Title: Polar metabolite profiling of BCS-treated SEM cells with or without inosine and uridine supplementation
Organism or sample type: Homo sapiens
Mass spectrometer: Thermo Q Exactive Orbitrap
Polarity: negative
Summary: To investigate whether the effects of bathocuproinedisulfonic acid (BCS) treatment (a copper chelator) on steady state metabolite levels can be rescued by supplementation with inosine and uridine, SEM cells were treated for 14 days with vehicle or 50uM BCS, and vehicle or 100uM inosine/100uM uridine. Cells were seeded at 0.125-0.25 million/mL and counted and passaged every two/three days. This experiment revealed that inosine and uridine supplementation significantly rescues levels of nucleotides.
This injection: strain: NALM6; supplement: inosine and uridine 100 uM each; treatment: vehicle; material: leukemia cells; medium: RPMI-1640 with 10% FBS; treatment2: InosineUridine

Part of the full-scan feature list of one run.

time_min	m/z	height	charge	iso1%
8.82	390.998	3.4e5	-	-
8.82	291.083	3.4e5	-	-
8.82	515.231	3.2e5	-	-
8.82	151.005	3.1e5	-	-
8.82	200.998	2.9e5	-	-
8.82	550.117	2.8e5	-	-
8.82	352.997	2.7e5	-	-
8.82	279.061	1.9e5	-	-
8.84	389.033	6.1e5	-	-
8.84	572.000	2.4e5	-	-
8.84	447.058	1.9e5	-	-
8.86	363.057	9.0e5	-	-
8.86	357.027	4.4e5	-	-
8.86	234.992	2.6e5	-	-
8.86	168.013	2.1e5	-	-
8.86	144.031	2.0e5	-	-
8.88	346.046	4.0e5	-	-
8.88	453.015	3.0e5	-	-
8.88	295.885	3.0e5	-	-
8.88	389.053	2.4e5	-	-
8.88	260.992	2.3e5	-	-
8.88	153.020	2.1e5	-	-
8.88	496.082	1.8e5	-	-
8.88	95.014	1.5e5	-	-
8.90	275.041	8.5e5	-	-
8.90	175.043	4.8e5	-	-
8.90	205.036	4.1e5	-	-
8.90	256.236	2.4e5	-	-
8.90	320.034	2.2e5	-	-
8.90	112.005	1.7e5	-	-
8.90	317.032	1.6e5	-	-
8.92	174.966	7.9e5	-	-
8.92	126.021	3.4e5	-	-
8.92	297.883	2.4e5	-	-
8.92	476.071	2.0e5	-	-
8.92	151.995	1.8e5	-	-
8.92	160.026	1.8e5	-	-
8.92	273.006	1.7e5	-	-
8.92	431.063	1.6e5	-	-
8.92	86.033	1.2e5	-	-
